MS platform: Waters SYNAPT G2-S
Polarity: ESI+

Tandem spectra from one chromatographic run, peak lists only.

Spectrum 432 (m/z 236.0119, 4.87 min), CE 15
119.050 9
119.085 7
121.102 6
131.918 8
132.904 100
133.910 41
135.044 10
136.931 6
138.893 10
149.904 12
149.909 33
150.917 24
151.024 14
151.918 27
153.921 6
156.889 20
156.919 10
161.975 13
166.920 17
167.046 7
167.919 31
168.927 9
170.915 8
172.919 7
175.005 11
178.901 6
182.084 8
184.994 7
187.928 10
193.081 14
195.914 8
198.009 8
204.007 12
207.872 19
222.020 19
231.036 7

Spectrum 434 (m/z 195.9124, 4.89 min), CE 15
107.031 39
108.056 26
113.870 20
115.052 21
116.013 40
116.959 20
120.953 33
122.027 26
124.092 19
130.036 28
134.950 21
135.947 26
138.960 27
141.073 24
142.163 18
151.868 33
154.063 52
161.204 36
169.076 27
183.892 20
188.071 100
194.144 16

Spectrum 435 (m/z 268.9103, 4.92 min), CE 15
117.068 35
119.061 33
123.046 45
128.063 37
129.067 38
130.074 48
132.903 28
136.869 28
146.980 37
149.112 38
149.906 76
150.916 62
151.925 32
154.080 50
164.989 78
166.930 25
168.931 27
169.100 48
172.124 27
173.118 28
177.091 35
183.117 33
184.947 30
187.006 100
192.910 35
193.910 53
210.087 32
211.028 48
212.940 27
214.056 32
214.087 32
216.938 57
225.000 82
226.046 72
231.866 40
243.088 43

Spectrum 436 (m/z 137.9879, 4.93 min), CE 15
115.056 100

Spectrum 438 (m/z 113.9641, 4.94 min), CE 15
113.042 100

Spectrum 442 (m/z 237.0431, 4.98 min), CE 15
118.917 7
120.046 12
124.899 11
128.061 10
131.046 13
132.905 100
133.913 72
134.905 11
135.083 8
136.892 13
139.895 17
143.086 18
145.091 12
149.908 60
150.905 8
150.911 12
151.923 8
156.887 20
156.892 3
156.900 11
167.917 65
168.928 11
169.903 12
177.034 13
178.124 10
179.064 20
179.916 15
193.137 8
195.175 8
195.915 10
196.061 9
197.059 8
212.098 21
228.000 22
237.043 15

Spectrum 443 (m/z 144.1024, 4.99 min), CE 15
142.061 100
144.104 78

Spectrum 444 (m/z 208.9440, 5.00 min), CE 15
115.052 27
116.945 34
120.077 66
120.955 44
120.975 37
122.105 37
124.930 68
126.967 27
132.904 44
134.942 63
135.120 59
138.962 25
140.064 25
149.094 69
149.906 75
149.911 75
150.906 37
150.916 36
151.147 62
153.023 53
154.066 39
166.023 24
167.923 100
169.916 25
182.106 32
194.909 42
194.998 32

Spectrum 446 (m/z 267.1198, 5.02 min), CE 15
115.059 44
119.132 19
133.913 19
137.106 21
148.920 19
148.926 19
149.911 55
151.077 26
155.083 19
156.892 52
159.116 19
168.056 29
172.938 50
173.030 20
182.098 25
185.787 25
186.984 22
191.222 28
200.103 27
202.885 28
206.064 22
207.087 58
210.087 33
214.008 21
216.814 25
221.197 25
224.091 28
227.238 23
233.097 20
237.283 20
239.242 24
245.050 29
250.207 31
260.307 24
264.258 35
267.118 100

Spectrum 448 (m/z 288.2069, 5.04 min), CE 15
104.059 31
113.908 29
118.891 34
119.086 56
125.095 29
126.970 24
134.988 24
144.100 52
145.103 31
154.974 27
156.888 26
157.106 37
160.054 31
164.071 29
169.899 31
171.945 35
187.041 24
189.045 27
190.058 32
194.876 24
199.874 24
199.994 32
204.049 42
205.053 100
205.865 42
209.871 61
212.869 47
218.096 44
220.030 35
228.132 26
228.890 52
229.886 26
230.872 40
245.807 31
254.965 40
275.096 39

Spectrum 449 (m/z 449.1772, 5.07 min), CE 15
134.095 52
144.960 63
148.052 61
162.111 59
169.103 43
179.053 52
182.791 98
195.001 57
197.053 72
199.921 41
200.118 50
201.996 46
219.983 50
236.866 100
263.944 43
268.119 54
273.107 83
273.146 80
274.137 56
274.148 70
275.157 52
276.158 76
276.170 42
277.145 74
277.177 70
325.790 61
329.802 72
331.062 48
353.011 46
381.273 50
385.943 46
404.829 96
408.151 52
409.136 50
424.732 78
449.182 49

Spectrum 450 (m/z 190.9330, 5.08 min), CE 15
103.999 33
106.037 30
106.066 44
107.046 33
107.053 41
119.082 56
125.042 35
147.025 24
147.044 78
147.120 100
149.061 24
150.916 30
152.901 36
161.961 44
168.924 46
175.147 65
178.882 33
188.986 24

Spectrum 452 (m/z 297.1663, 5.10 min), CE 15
117.934 34
131.086 65
134.944 52
135.120 33
140.060 65
141.022 35
148.873 100
149.005 66
151.130 55
159.081 40
159.123 48
165.095 42
166.071 32
166.933 66
171.994 48
182.089 81
183.114 60
185.006 60
191.994 94
193.143 68
196.954 60
197.079 37
209.938 37
210.870 38
210.876 47
211.887 32
216.869 40
228.167 40
230.903 42
242.095 44
252.944 39
254.202 53
256.195 47
278.157 52
279.124 35
293.264 52

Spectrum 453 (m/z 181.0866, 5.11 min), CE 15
100.957 45
106.016 45
107.049 26
110.035 34
123.954 38
126.047 55
138.019 69
138.123 66
139.990 37
148.050 100
151.082 80
169.062 25
172.953 48
181.088 78

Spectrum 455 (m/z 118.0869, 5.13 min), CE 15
105.903 74
116.074 100

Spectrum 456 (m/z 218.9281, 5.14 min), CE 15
115.055 63
115.940 51
116.061 61
117.071 44
128.063 41
130.966 56
131.051 100
132.081 61
133.910 39
138.934 46
143.082 61
149.025 78
149.029 34
151.181 37
152.988 95
159.022 100
171.114 51
172.032 49
173.006 39
175.153 44
176.047 37
176.082 46
176.189 46
176.901 56
179.041 92
180.099 80

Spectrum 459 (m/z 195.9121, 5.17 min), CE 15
114.143 48
116.931 100
117.072 34
120.953 41
130.966 48
132.056 52
132.083 41
133.102 52
137.070 34
147.045 32
149.910 34
156.974 59
167.085 55

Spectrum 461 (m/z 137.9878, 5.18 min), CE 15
114.974 100
121.042 55

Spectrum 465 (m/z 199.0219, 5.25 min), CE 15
108.957 33
110.979 33
115.054 28
127.054 45
130.043 44
131.001 47
139.056 100
153.067 38
157.985 23
160.989 47
161.064 44
161.996 47
162.068 48
169.068 27
172.043 39
179.006 58
179.053 23
180.020 50
184.054 61
186.030 80
189.016 33
197.059 27

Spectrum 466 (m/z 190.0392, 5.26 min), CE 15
107.046 37
110.975 42
111.948 47
115.058 37
116.059 49
118.042 40
119.053 33
121.065 51
127.056 53
128.059 100
129.062 51
129.067 42
129.072 44
130.074 51
133.030 91
133.065 91
134.104 60
141.072 35
146.037 33
150.884 67
152.057 53
160.053 60
163.054 40
167.074 69
174.072 40

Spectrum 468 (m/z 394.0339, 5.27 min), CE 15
103.054 13
126.946 8
131.049 12
147.997 9
157.980 13
158.991 9
163.956 10
174.986 20
176.965 5
177.970 14
185.975 10
186.983 7
194.004 10
202.978 42
203.987 100
204.995 20
220.018 47
220.990 43
221.023 5
221.996 15
222.993 6
236.012 23
247.004 8
248.984 7
256.989 7
263.000 14
264.008 7
274.999 48
276.000 6
276.007 10
278.023 56
279.027 11
290.022 25
291.028 6
302.997 10
323.087 6

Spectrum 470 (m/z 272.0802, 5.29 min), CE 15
104.934 6
115.138 5
118.065 10
124.829 5
130.052 4
131.965 3
140.048 4
140.052 4
141.054 5
155.859 4
166.065 8
167.073 100
168.081 4
170.965 5
173.933 4
175.035 8
175.049 3
177.142 3
180.082 12
187.012 8
188.018 6
189.948 4
193.087 5
194.090 5
194.098 27
195.100 5
195.108 3
204.142 4
206.024 3
239.080 8
244.977 5
245.984 4
245.990 5
247.115 4
261.961 3
262.935 5

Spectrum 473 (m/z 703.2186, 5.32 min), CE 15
167.021 47
199.023 100
200.026 47
206.002 45
237.033 54
252.931 53
303.092 62
304.040 72
305.026 41
325.068 27
329.875 53
345.834 35
351.865 39
363.102 57
364.109 36
366.107 39
375.043 65
385.089 55
424.854 28
431.019 51
435.046 35
456.896 35
470.716 26
471.082 46
475.053 69
479.112 31
482.042 26
484.325 43
506.213 55
516.389 47
527.162 35
533.059 34
539.030 34
568.856 53
583.730 28
624.698 34

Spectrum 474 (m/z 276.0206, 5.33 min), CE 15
119.073 23
121.100 26
122.097 25
124.021 47
129.071 40
132.903 100
132.909 24
133.067 28
133.912 53
149.910 83
150.917 59
164.984 25
166.072 35
167.072 67
167.077 64
167.914 38
168.077 51
168.927 28
170.030 28
173.868 23
177.092 42
177.898 28
179.906 23
180.096 23
193.056 56
193.105 30
195.070 75
195.911 41
196.103 45
197.082 27
201.041 44
201.049 57
214.916 28
218.078 26
237.121 40
276.019 84

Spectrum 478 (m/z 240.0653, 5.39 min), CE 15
109.033 38
110.976 51
118.922 41
121.066 43
124.993 26
131.953 41
133.912 26
134.894 41
138.950 36
147.009 39
153.023 28
157.870 31
160.994 100
169.908 38
186.026 30
194.106 26

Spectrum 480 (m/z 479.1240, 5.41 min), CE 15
109.033 17
123.014 9
153.023 40
162.018 16
193.089 11
195.068 10
210.826 8
240.076 11
245.989 12
246.068 10
251.957 13
258.999 10
270.065 10
271.102 10
271.185 8
277.045 9
288.207 11
301.071 9
303.089 100
304.096 9
306.220 8
307.085 9
316.143 9
328.129 9
330.400 25
348.060 10
350.037 13
377.090 9
394.089 9
399.834 9
404.077 9
419.098 9
434.913 14
439.117 8
440.208 9
479.122 41

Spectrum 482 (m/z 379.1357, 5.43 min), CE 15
160.033 3
175.133 3
196.010 3
197.997 3
200.106 3
201.054 6
211.070 4
216.075 6
216.193 3
217.079 7
217.086 5
218.084 4
218.864 3
222.796 4
229.872 5
235.808 4
241.055 3
245.091 4
270.822 3
276.956 3
278.865 3
282.145 3
298.715 2
301.937 3
308.088 3
313.035 3
313.178 3
316.046 2
321.022 3
325.144 4
337.075 3
344.039 3
360.354 3
366.216 3
369.718 3
379.136 100

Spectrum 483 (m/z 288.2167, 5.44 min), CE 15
107.985 14
111.081 11
120.977 24
129.070 12
132.904 12
132.973 13
134.979 39
136.994 19
140.954 12
141.066 20
141.993 12
147.083 17
148.969 15
156.983 24
176.964 100
178.964 27
181.057 18
184.995 14
188.909 13
194.973 33
197.058 14
198.119 12
206.002 17
210.875 20
213.851 12
214.078 40
224.041 24
227.019 18
227.067 13
227.106 17
228.889 12
229.136 13
235.997 16
239.159 12
245.103 14
246.950 18

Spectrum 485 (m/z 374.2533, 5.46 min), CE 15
103.054 60
115.056 60
123.077 33
133.030 36
133.984 18
134.902 19
135.054 19
144.104 47
150.946 19
167.075 22
169.100 21
170.993 29
181.074 28
183.938 23
184.991 23
187.009 27
200.964 26
206.826 34
210.071 24
211.877 25
218.022 100
220.093 20
222.996 18
226.981 18
259.202 20
263.001 18
269.026 18
269.072 43
277.159 20
279.979 25
289.047 27
294.018 21
309.168 34
312.814 22
335.038 43
374.248 79

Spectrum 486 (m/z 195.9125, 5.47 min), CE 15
105.069 19
109.028 17
113.962 15
115.052 10
116.930 10
138.965 16
139.039 12
142.080 25
145.039 26
145.063 10
145.078 23
154.061 100
155.065 25
165.071 19
167.066 11
177.093 13
181.067 21
193.091 32

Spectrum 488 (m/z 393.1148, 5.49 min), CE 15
117.972 20
121.030 21
151.067 18
155.893 57
158.927 20
170.122 27
174.928 24
178.901 19
183.112 34
196.992 21
206.002 37
211.975 18
216.869 18
217.084 100
230.127 23
230.994 20
237.828 37
238.955 18
247.118 18
254.728 18
257.046 22
265.813 18
271.901 25
275.213 23
283.030 18
285.324 28
286.980 30
313.884 31
322.172 32
325.971 18
349.293 20
354.051 20
369.295 30
373.014 20
384.914 37
385.428 23

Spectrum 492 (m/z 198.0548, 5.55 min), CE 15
100.076 100
100.893 30
116.932 38
117.932 34
128.061 42
129.069 36
137.040 44
143.090 40
148.005 56
156.978 63
159.037 80

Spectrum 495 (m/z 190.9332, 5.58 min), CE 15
105.069 41
107.935 29
108.022 30
118.042 44
119.020 40
129.072 57
131.091 18
132.904 23
135.067 18
158.106 33
176.042 50
181.177 100

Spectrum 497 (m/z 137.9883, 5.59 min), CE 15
119.238 100

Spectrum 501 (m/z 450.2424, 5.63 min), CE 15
121.100 6
127.957 7
143.082 6
151.037 8
163.112 6
169.094 7
172.077 5
221.051 8
231.055 5
231.103 7
236.785 6
252.002 6
264.059 7
276.163 7
277.108 5
277.154 11
277.179 15
282.080 15
290.023 6
293.966 5
297.915 7
299.115 5
304.932 15
311.000 5
347.241 7
364.769 5
368.122 6
388.396 6
393.146 11
401.126 5
410.054 5
415.154 9
427.032 5
436.110 8
441.729 15
450.242 100

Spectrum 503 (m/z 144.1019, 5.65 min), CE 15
115.975 100

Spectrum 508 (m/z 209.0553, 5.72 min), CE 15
110.057 54
121.013 31
131.901 31
132.904 32
149.907 24
150.915 100
153.072 37
168.916 38
169.905 26

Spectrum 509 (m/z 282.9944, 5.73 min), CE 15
103.057 50
115.056 21
130.074 14
134.098 26
135.098 15
145.105 18
153.007 16
156.947 16
157.983 15
158.992 22
160.835 17
165.072 16
178.904 16
179.082 18
186.001 16
187.009 28
188.010 47
189.018 20
201.975 22
202.976 18
202.985 26
203.988 100
204.025 16
206.026 30
208.119 17
209.011 20
209.873 21
210.131 14
212.046 20
221.998 13
241.072 19
241.957 15
245.015 32
245.104 26
270.082 18
278.274 17

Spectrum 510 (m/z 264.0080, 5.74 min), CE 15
102.046 51
103.056 50
118.909 40
119.087 52
129.898 34
132.906 40
133.912 97
135.963 46
140.897 51
145.083 37
145.102 51
151.078 31
151.922 98
151.993 49
153.916 51
153.969 31
154.905 39
158.992 86
163.959 35
174.979 37
176.963 100
177.964 34
177.973 36
177.993 49
179.992 33
181.965 69
181.972 39
182.110 39
184.886 55
186.985 39
187.109 36
190.013 52
202.980 63
203.003 33
207.962 39
221.022 52

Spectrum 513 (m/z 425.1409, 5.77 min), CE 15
121.064 42
121.078 46
121.103 46
137.060 37
141.024 37
142.089 49
154.009 34
155.914 31
159.118 63
176.031 59
180.093 41
181.054 79
197.965 38
242.129 46
248.049 62
249.112 57
252.166 52
263.066 37
264.802 38
267.087 82
268.088 34
269.107 47
289.010 41
298.808 37
301.106 37
306.855 55
309.081 45
320.085 37
323.074 45
343.830 53
349.117 33
359.168 44
367.138 100
368.135 46
390.216 33
411.274 44
